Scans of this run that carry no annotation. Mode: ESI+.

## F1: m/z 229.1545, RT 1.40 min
86.0969;501, 116.0708;1000, 229.1544;268

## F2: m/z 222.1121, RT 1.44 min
116.0710;28, 119.0732;32, 126.0551;130, 130.0652;35, 138.0549;217, 144.0655;56, 158.0964;58, 168.0658;75, 176.0714;111, 176.1068;1000, 186.0751;67, 204.0868;92, 222.1126;125

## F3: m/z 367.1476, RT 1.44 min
130.0654;50, 132.0809;26, 144.0814;48, 146.0606;35, 156.0814;41, 181.8539;22, 185.0558;26, 188.0703;312, 202.0830;260, 205.0972;27, 218.0660;38, 221.0933;21, 229.0965;579, 247.1083;29, 258.1132;111, 271.1086;94, 276.1221;188, 283.1063;35, 296.0936;29, 303.1347;44, 304.1298;26, 313.1205;31, 321.1463;33, 331.1285;187, 332.1131;332, 349.0957;39, 349.1389;1000, 367.1502;571

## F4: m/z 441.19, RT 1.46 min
116.0709;64, 214.0866;21, 262.1070;49, 279.1346;119, 280.1169;107, 357.1440;552, 357.1864;23, 405.1650;1000, 405.7089;77, 423.1760;188, 441.1849;318

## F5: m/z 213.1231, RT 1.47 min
86.0966;38, 88.0761;64, 95.0855;18, 110.0717;18, 116.0707;25, 135.0921;19, 137.0699;17, 139.0863;125, 149.1073;100, 151.0864;480, 153.0902;20, 158.9765;81, 165.1030;19, 167.0805;25, 169.0978;17, 177.1025;114, 184.0219;15, 184.9919;61, 185.0285;27, 185.1649;23, 195.1130;238, 213.1231;1000

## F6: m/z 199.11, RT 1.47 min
100.0761;48, 111.1174;30, 116.9663;229, 142.9818;31, 155.0813;1000, 171.0130;929, 199.1077;771

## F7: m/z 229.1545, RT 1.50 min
86.0969;512, 116.0708;1000, 229.1544;248

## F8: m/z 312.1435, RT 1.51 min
120.0809;57, 130.0651;23, 132.0807;31, 145.0733;52, 166.0861;37, 169.1335;30, 174.0909;25, 178.0860;28, 197.1285;59, 213.1233;80, 248.1277;258, 258.1117;30, 266.1383;71, 276.1226;469, 294.1331;1000, 312.1395;37

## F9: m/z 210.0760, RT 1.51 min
81.0344;201, 84.0815;50, 87.0447;54, 107.0709;36, 109.0287;350, 122.0607;72, 126.0558;74, 127.0392;41, 137.0500;32, 141.8670;33, 147.0291;54, 150.0548;1000, 164.0712;72, 168.0653;744, 175.0964;42, 210.0769;258

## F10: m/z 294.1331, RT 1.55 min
85.0287;32, 86.0968;32, 88.0397;24, 91.0546;49, 120.0809;208, 130.0651;91, 131.0488;25, 132.0806;96, 132.1021;45, 144.0805;24, 144.1018;23, 145.0732;179, 166.0862;111, 174.0910;80, 176.0698;27, 178.0861;63, 210.1127;74, 212.1067;59, 230.1171;43, 230.1380;104, 231.1121;27, 248.1278;734, 248.1496;42, 258.1108;61, 258.1333;164, 266.1386;130, 276.1222;949, 276.1443;240, 277.1174;42, 294.1326;1000

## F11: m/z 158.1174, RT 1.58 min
86.0605;283, 87.0445;38, 87.0683;223, 88.0398;12, 88.0761;81, 96.0812;55, 97.0079;30, 97.0653;12, 98.0968;530, 99.0808;15, 106.9922;47, 111.9685;30, 112.0759;188, 112.1123;12, 122.0965;33, 125.0026;123, 129.9789;12, 140.0706;15, 140.1068;302, 158.1174;1000

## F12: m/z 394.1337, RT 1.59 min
115.0389;21, 122.0601;23, 134.0600;74, 136.0391;44, 138.0548;43, 145.0493;49, 150.0551;136, 151.0388;60, 152.0702;41, 168.0648;42, 178.0496;312, 179.0336;457, 182.0446;385, 184.0604;43, 192.0650;39, 194.0808;42, 196.0602;405, 197.0438;43, 214.0709;25, 220.0603;108, 238.0705;441, 239.0546;21, 256.0811;169, 257.0653;20, 274.0911;56, 280.0803;82, 298.0915;388, 310.1830;105, 316.1021;731, 334.1118;106, 340.1023;66, 358.1127;1000, 358.2059;57, 376.1231;783

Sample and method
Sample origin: Homo sapiens
MS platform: Q Exactive
Study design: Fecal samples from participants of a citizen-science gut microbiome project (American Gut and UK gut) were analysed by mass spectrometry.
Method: Q Exactive
Material: feces
Title: AMG SeedGrant
